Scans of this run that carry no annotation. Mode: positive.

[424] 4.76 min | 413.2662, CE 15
110.9761:72
135.1167:81
175.0975:65
207.0730:65
249.8325:89
250.9511:81
277.0883:68
359.0950:76
366.8628:63
413.2678:100

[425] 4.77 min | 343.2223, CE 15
130.0802:81
141.0200:100
142.9512:65
147.1177:72
156.1481:74
156.1969:70
163.0088:81
175.9903:77
201.8425:98
269.1216:81

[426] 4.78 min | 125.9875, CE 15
102.0474:100
118.9629:100

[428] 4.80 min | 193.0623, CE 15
104.9594:84
107.0525:90
110.0456:53
129.0719:55
129.9232:65
138.9476:53
150.0334:65
153.0713:63
154.0625:100
186.8114:80

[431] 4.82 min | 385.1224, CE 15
139.1014:100
143.0849:57
159.0669:57
191.0423:51
218.9931:47
234.0617:89
250.1566:60
261.8600:53
310.8483:55
319.8598:49

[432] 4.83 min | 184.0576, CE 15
113.9652:100
115.0512:55
127.0544:48
169.1027:60
171.1512:43

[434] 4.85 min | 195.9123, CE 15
113.9622:46
114.9480:41
137.0759:44
138.0667:41
150.8874:54
165.0554:36
175.8513:45
185.0211:54
190.2331:47
193.9220:100

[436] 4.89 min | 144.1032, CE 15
115.0559:65
144.1007:100

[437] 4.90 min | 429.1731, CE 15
119.0840:98
126.9701:90
160.0757:75
183.1200:88
188.0395:73
219.9853:85
255.8528:80
271.8490:100
304.8023:85
385.2166:71

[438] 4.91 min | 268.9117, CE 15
106.9835:51
130.0509:83
132.9044:100
150.9166:68
154.0799:86
187.8537:64
192.8707:49
194.0751:56
222.1058:64
230.9706:61

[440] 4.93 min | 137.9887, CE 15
100.4023:33
107.8659:37
115.0583:29
117.4334:31
117.7914:41
117.8079:80
119.4792:51
130.2406:35
132.1702:39
133.3402:100

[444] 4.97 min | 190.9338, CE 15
107.0484:100
119.0856:52
127.0259:68
131.0886:73
136.0466:57
138.0689:39
140.0508:61
146.1116:43
148.0890:57
162.0922:52

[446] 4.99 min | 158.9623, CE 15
101.9862:38
109.8797:52
133.0647:30
141.9463:35
147.0796:65
150.1685:25
151.0887:46
153.0676:100
153.9736:36

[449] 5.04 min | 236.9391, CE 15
110.9762:13
132.9048:100
133.9147:28
135.8911:20
147.0505:15
150.9124:21
167.9182:32
168.9283:25
185.9271:17
195.9120:13

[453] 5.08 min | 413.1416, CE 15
166.9785:53
179.0418:62
196.1620:58
242.0252:62
250.7332:73
256.8023:73
269.8964:100
279.1292:64
279.3191:71
295.2126:51

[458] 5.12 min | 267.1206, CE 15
104.0024:40
135.9088:49
143.0741:50
156.8923:65
166.9333:48
187.9345:48
215.8875:100
245.0515:50
259.8901:51
267.1217:62

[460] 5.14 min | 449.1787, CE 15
154.1205:16
166.0839:34
192.8865:15
253.9837:14
265.8096:18
276.1611:51
278.0240:20
309.0051:14
368.0944:16
449.1796:100

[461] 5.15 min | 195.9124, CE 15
108.0581:51
114.9328:21
118.9225:42
128.0654:22
138.9647:100
172.0755:28

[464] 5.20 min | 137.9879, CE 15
101.9947:100
104.0591:44
117.9621:66
118.0792:79
120.0196:97
122.9052:69
135.9491:56

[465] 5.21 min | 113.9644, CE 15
110.6263:100

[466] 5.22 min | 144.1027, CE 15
106.1622:100
144.1032:96

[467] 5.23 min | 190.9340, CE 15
107.0490:100
111.0921:22
121.0750:28
130.9790:24
132.9039:33
134.0979:22
138.0689:55
149.9516:27
173.0697:30
178.0787:49

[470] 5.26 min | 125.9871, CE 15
100.6839:86
101.8112:59
106.9857:62
113.1696:65
113.8820:79
115.5874:100
116.8842:93
117.2499:79

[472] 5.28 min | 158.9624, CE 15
103.0104:100
127.0547:47
131.0840:47
135.0542:74

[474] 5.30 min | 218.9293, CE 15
108.0829:35
115.0539:100
119.0852:41
136.0442:38
136.9198:40
147.0683:53
149.9089:31
151.9235:27
162.8872:27
207.8797:44

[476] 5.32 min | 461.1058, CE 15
106.1239:33
185.0157:52
253.7263:37
285.0722:100
285.0795:33
315.8502:33
366.3603:30
380.9907:39
444.4673:30
459.1759:30

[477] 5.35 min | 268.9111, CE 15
108.9644:77
125.0953:55
128.0632:100
131.0860:66
147.1148:52
154.0743:82
168.9158:61
174.1306:48
222.1185:69
237.1616:61

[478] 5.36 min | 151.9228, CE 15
113.9671:100
115.9639:84
124.0845:69

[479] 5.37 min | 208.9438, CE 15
117.9644:70
118.0638:44
120.0800:84
122.9510:42
128.9626:56
132.9045:100
140.0669:74
149.9088:51
151.1959:46
159.1172:51

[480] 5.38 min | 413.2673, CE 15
120.0123:71
171.0023:98
249.8353:67
249.8414:72
252.0872:76
312.2171:62
330.2025:100
332.7951:60
351.8491:83
352.1848:60

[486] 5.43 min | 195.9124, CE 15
109.0219:39
110.0455:100
111.0623:30
120.9503:39
122.9486:48
131.0835:43
132.9048:41
157.1030:48
182.0813:39

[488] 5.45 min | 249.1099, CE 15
132.9049:97
133.9105:28
135.9037:27
149.9064:100
150.1630:39
150.9121:73
150.9160:25
151.9230:42
154.0349:23
190.9358:24

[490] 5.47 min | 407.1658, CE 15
157.0288:100
175.0438:52
220.9899:66
253.0856:66
264.8001:52
297.1945:49
301.8523:52
335.0354:51
367.0003:58
407.1695:52

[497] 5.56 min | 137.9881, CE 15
116.9708:100

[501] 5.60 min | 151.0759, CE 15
104.8782:39
105.0705:71
107.0496:42
115.9742:44
123.0810:93
124.0846:25
151.0781:100

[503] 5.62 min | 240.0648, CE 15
120.9528:5
134.9094:4
143.0720:7
151.0721:4
169.0660:3
201.0609:5
201.9513:6
203.9156:6
224.0863:100
227.0392:8

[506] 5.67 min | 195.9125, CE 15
110.0266:72
110.9760:79
113.9658:100
132.9710:79
139.0378:95
154.0636:72
159.0817:67
160.1876:100
173.8045:82
192.8959:79

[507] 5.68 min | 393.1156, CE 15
174.0580:100
180.1041:54
188.0664:58
213.1263:73
217.0826:71
254.8726:58
280.7894:58
282.8484:61
324.1108:53
390.3293:80

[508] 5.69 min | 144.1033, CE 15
102.0571:37
103.0552:63
115.0579:45
144.1014:100
144.1053:51

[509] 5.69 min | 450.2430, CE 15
114.0934:7
145.0161:7
161.0282:7
169.1061:7
189.0879:9
213.1208:6
273.1496:10
355.8248:6
367.9102:7
450.2446:100

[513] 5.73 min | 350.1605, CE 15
105.0687:61
114.0898:50
123.9988:46
125.0247:78
161.0587:100
188.9586:46
189.0565:50
224.7527:57
261.3212:73
279.8255:88

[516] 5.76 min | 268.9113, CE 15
113.0950:35
132.9074:78
147.0466:28
150.9123:30
163.0089:40
195.0839:39
217.9828:61
225.1011:68
225.1617:100
234.9462:46

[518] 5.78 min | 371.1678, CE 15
144.9767:66
145.0651:85
156.1496:85
158.8172:90
195.1358:95
217.0327:90
293.8248:98
325.7325:72
332.0398:69
371.1723:100

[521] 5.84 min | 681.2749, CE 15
249.0030:37
448.9609:36
579.0295:61
590.7527:41
636.7950:100
644.3516:44
645.1986:43
652.0188:49
666.2543:55
681.2662:41

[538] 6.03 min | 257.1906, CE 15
117.0687:60
130.0695:60
131.0536:100
153.0712:94
156.0802:72
167.9888:83
168.0925:77
173.0179:72
184.0740:79
215.0130:62

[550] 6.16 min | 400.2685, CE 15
104.9916:37
153.0722:44
196.0905:66
225.1493:47
231.0557:45
243.9326:100
271.1039:38
275.2869:35
311.8108:50
400.2664:44

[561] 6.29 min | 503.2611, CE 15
171.1186:3
187.1139:2
195.1207:3
237.0555:3
238.0869:3
271.2025:4
295.2083:2
313.2184:4
465.1844:3
503.2596:100

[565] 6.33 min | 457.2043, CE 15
153.0587:4
201.0510:5
234.1321:5
281.1733:100
282.1730:8
282.1777:18
285.1066:4
322.6784:4
448.4066:4
457.2030:11

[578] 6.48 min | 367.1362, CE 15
138.0641:42
177.0052:100
203.0705:87
204.0746:45
204.8371:52
207.1465:43
257.0872:49
262.1140:43
271.0423:46
288.1609:86

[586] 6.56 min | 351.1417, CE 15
115.0558:50
147.0450:71
148.0752:49
159.9230:45
189.0536:76
199.0168:86
269.0179:44
274.1437:80
301.1222:44
351.1385:100

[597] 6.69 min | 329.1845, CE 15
143.0869:100
145.1018:56
155.0022:52
185.1339:74
209.1357:62
209.8738:95
225.0992:50
229.1039:59
269.9119:68
295.1044:95

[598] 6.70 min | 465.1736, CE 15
131.0829:75
187.0068:54
197.1316:68
201.0557:56
274.1165:58
289.1432:100
291.1525:84
354.2573:54
359.1507:78
370.3365:49

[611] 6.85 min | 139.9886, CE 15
102.9553:46
115.0536:100

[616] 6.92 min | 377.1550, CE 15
131.0851:26
137.0984:26
144.0948:30
165.0893:26
165.0935:91
166.0968:62
189.1271:27
203.1063:100
241.9498:31
284.1710:39

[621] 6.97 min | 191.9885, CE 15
107.0488:26
119.0508:18
121.1043:32
134.1789:22
135.0431:19
135.0493:30
138.0679:19
150.0500:27
178.0751:100
179.0874:18

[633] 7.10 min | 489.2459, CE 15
153.1295:82
162.1365:100
162.9980:79
169.0862:72
184.9829:62
188.0356:63
216.0799:60
313.2097:82
348.1473:69
480.4756:74

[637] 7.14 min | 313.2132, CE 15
101.1266:77
111.0050:64
130.0523:64
131.0592:58
159.1155:78
169.0973:92
196.1201:54
230.2833:100
257.9510:66
270.0393:55

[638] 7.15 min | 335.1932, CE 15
109.0642:69
129.0720:76
135.9854:78
185.1316:52
197.1316:53
240.8866:57
252.9675:55
293.8063:100
303.0534:55
324.0630:62

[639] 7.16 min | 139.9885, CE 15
100.9586:51
124.0757:100

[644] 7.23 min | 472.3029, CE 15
167.0856:45
174.9016:65
199.0202:43
231.1064:100
295.1898:51
297.2207:47
346.8582:59
363.1597:43
388.2249:43
472.3099:52

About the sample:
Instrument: Waters SYNAPT G2-S
